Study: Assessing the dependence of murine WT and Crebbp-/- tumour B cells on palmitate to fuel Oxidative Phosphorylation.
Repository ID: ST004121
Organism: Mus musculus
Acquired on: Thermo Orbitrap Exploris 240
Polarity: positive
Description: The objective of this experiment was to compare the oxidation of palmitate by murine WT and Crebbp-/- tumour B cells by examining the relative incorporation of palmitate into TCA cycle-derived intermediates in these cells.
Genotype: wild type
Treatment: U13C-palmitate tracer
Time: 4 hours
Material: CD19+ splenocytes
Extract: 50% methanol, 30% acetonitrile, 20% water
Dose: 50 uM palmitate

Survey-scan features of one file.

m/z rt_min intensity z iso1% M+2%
406.189 14.42 7.3e5 - - -
273.960 14.42 1.0e5 - - -
212.089 14.43 2.5e5 - - -
421.174 14.43 6.7e4 - - -
250.051 14.45 6.4e5 1 10 7
600.284 14.50 1.8e5 - - -
512.235 14.50 7.2e4 2 43 -
137.984 14.50 5.5e4 - - -
445.165 14.52 5.3e5 - - -
236.073 14.52 1.8e5 - - -
709.648 14.52 6.1e4 - - -
212.138 14.52 4.7e4 - - -
212.090 14.53 2.1e5 - - -
656.253 14.53 5.4e4 - - -
119.040 14.55 7.3e4 - - -
376.893 14.55 4.9e4 - - -
405.200 14.60 3.8e5 - - -
96.957 14.60 1.0e5 - - -
374.904 14.60 9.8e4 - - -
242.907 14.60 4.7e4 - - -
274.944 14.61 6.1e4 - - -
296.926 14.65 1.4e5 - - -
136.950 14.65 4.7e4 - - -
219.983 14.65 4.4e4 - - -
301.147 14.66 9.2e4 - - -
339.621 14.66 7.1e4 2 35 -
112.087 14.68 9.2e5 - - -
212.100 14.68 4.2e5 - - -
100.077 14.68 1.0e5 - - -
356.006 14.68 6.8e4 - - -
601.288 14.68 4.5e4 - - -
238.898 14.71 4.8e4 - - -
194.085 14.73 7.6e5 - - -
95.061 14.73 7.0e5 - - -
212.089 14.74 2.1e5 - - -
218.949 14.74 1.2e5 - - -
186.944 14.74 1.1e5 - - -
362.898 14.74 9.4e4 - - -
376.018 14.74 5.6e4 - - -
128.954 14.78 8.5e5 - - -
194.085 14.78 7.2e5 - - -
260.880 14.78 4.9e4 - - -
407.192 14.78 4.9e4 - - -
164.930 14.79 3.0e5 - - -
162.929 14.79 1.7e5 - - -
263.146 14.79 8.5e4 - - -
216.066 14.79 7.6e4 - - -
144.927 14.81 6.6e4 - - -
120.972 14.81 4.4e4 - - -
186.912 14.82 2.9e5 - - -
340.041 14.82 4.9e4 - - -
202.922 14.84 2.8e5 - - -
268.893 14.84 2.3e5 - - -
296.052 14.84 1.9e5 1 11 -
226.937 14.84 9.6e4 - - -
284.921 14.84 5.3e4 - - -
226.904 14.86 2.6e5 - - -
362.023 14.86 1.3e5 - - -
140.972 14.86 9.7e4 - - -
215.094 14.86 9.5e4 - - -
206.943 14.86 6.7e4 - - -
204.923 14.86 5.8e4 - - -
306.903 14.86 5.0e4 - - -
184.920 14.86 4.4e4 - - -
266.897 14.87 1.8e5 - - -
484.896 14.87 1.5e5 - - -
308.886 14.87 1.5e5 - - -
292.908 14.87 9.5e4 - - -
402.016 14.87 8.7e4 - - -
250.892 14.87 7.2e4 - - -
358.880 14.87 6.9e4 - - -
398.874 14.87 5.5e4 - - -
438.859 14.87 5.2e4 - - -
374.858 14.89 1.2e5 - - -
180.964 14.89 1.2e5 - - -
312.908 14.89 9.1e4 - - -
414.850 14.89 6.8e4 - - -
332.869 14.89 6.8e4 - - -
464.845 14.89 6.7e4 - - -
460.841 14.89 6.4e4 - - -
290.884 14.89 5.8e4 - - -
440.829 14.89 4.9e4 - - -
376.859 14.89 4.7e4 - - -
522.842 14.89 4.5e4 - - -
112.087 14.90 9.3e5 - - -
95.061 14.90 7.0e5 - - -
286.928 14.90 1.0e5 - - -
546.793 14.90 5.6e4 - - -
480.822 14.90 4.6e4 - - -
378.880 14.92 9.4e4 - - -
484.844 14.94 4.9e4 - - -
179.064 14.95 4.4e4 - - -
112.087 14.98 9.2e5 1 9 -
582.273 14.98 1.5e5 - - -
212.090 14.98 8.3e4 - - -
462.147 15.01 4.5e4 - - -
250.178 15.04 6.6e4 - - -
271.188 15.06 4.9e4 - - -
168.950 15.07 2.1e5 - - -
340.866 15.07 1.1e5 - - -
119.070 15.07 6.6e4 - - -
128.973 15.09 1.1e5 - - -
316.188 15.09 6.0e4 - - -
128.949 15.10 3.4e5 - - -
234.908 15.10 2.4e5 - - -
274.898 15.10 1.5e5 - - -
128.932 15.10 1.4e5 - - -
168.939 15.10 1.2e5 - - -
780.833 15.10 1.0e5 - - -
250.949 15.10 9.5e4 - - -
549.869 15.12 5.5e5 1 45 -
833.785 15.12 3.3e5 - - -
677.815 15.12 3.2e5 - - -
844.777 15.12 3.1e5 - - -
885.297 15.12 3.1e5 - - -
686.332 15.12 2.6e5 2 72 -
531.832 15.12 1.8e5 - - -
790.323 15.12 1.7e5 - - -
579.866 15.12 1.7e5 - - -
761.798 15.12 1.7e5 - - -
340.871 15.12 1.4e5 - - -
292.876 15.12 1.2e5 - - -
886.768 15.12 1.1e5 - - -
519.838 15.12 1.1e5 - - -
740.785 15.12 1.0e5 - - -
708.313 15.12 9.7e4 - - -
610.882 15.12 7.9e4 - - -
84.314 15.12 6.7e4 - - -
358.900 15.12 6.7e4 - - -
332.869 15.12 6.5e4 - - -
375.189 15.12 4.8e4 - - -
685.830 15.13 9.6e5 1 20 -
319.904 15.13 7.4e5 - - -
780.803 15.13 7.2e5 - - -
601.848 15.13 7.2e5 - - -
342.886 15.13 6.6e5 - - -
234.911 15.13 5.6e5 - - -
831.813 15.13 5.0e5 1 21 -
590.857 15.13 4.7e5 - - -
528.888 15.13 4.3e5 - - -
623.829 15.13 4.2e5 - - -
274.903 15.13 3.6e5 - - -
593.832 15.13 3.2e5 - - -
168.941 15.13 2.8e5 - - -
759.323 15.13 2.7e5 2 84 -
615.815 15.13 2.5e5 1 36 -
487.843 15.13 2.3e5 - - -
633.349 15.13 1.6e5 - - -
870.704 15.13 1.5e5 - - -
664.350 15.13 1.5e5 - - -
706.341 15.13 1.5e5 2 107 -
234.930 15.13 1.4e5 - - -
834.287 15.13 1.4e5 - - -
266.897 15.13 1.2e5 - - -
813.776 15.13 1.2e5 - - -
886.800 15.13 1.2e5 - - -
532.833 15.13 1.1e5 - - -
234.967 15.13 1.0e5 - - -
292.921 15.13 9.7e4 - - -
316.921 15.13 9.2e4 - - -
837.718 15.13 8.8e4 - - -
234.081 15.13 8.8e4 - - -
442.875 15.13 8.5e4 - - -
667.794 15.13 7.8e4 - - -
464.893 15.13 7.4e4 - - -
210.943 15.13 6.8e4 - - -
874.806 15.13 6.3e4 - - -
674.839 15.15 9.6e5 1 16 10
643.839 15.15 8.8e5 1 13 -
720.776 15.15 7.0e5 1 15 -
234.910 15.15 6.7e5 - - -
274.900 15.15 4.5e5 - - -
804.758 15.15 4.2e5 - - -
770.314 15.15 2.6e5 2 64 -
655.332 15.15 2.0e5 - - -
602.349 15.15 1.5e5 - - -
226.993 15.15 1.4e5 - - -
256.059 15.15 1.4e5 - - -
866.733 15.15 1.3e5 - - -
234.935 15.15 1.2e5 - - -
751.776 15.15 1.2e5 - - -
466.856 15.15 1.0e5 - - -
625.789 15.15 1.0e5 - - -
711.757 15.15 8.5e4 - - -
709.786 15.15 7.4e4 - - -
95.219 15.15 6.0e4 - - -
658.775 15.16 9.3e5 - - -
696.821 15.16 8.1e5 1 15 -
398.885 15.16 6.9e5 - - -
789.822 15.16 5.2e5 1 26 -
895.786 15.16 5.1e5 - - -
749.803 15.16 5.1e5 - - -
705.839 15.16 4.8e5 1 33 -
843.305 15.16 4.0e5 - - -
707.812 15.16 4.0e5 - - -
791.794 15.16 3.5e5 - - -
698.768 15.16 3.3e5 - - -
634.821 15.16 3.3e5 - - -
70.317 15.16 3.3e5 - - -
718.803 15.16 2.9e5 - - -
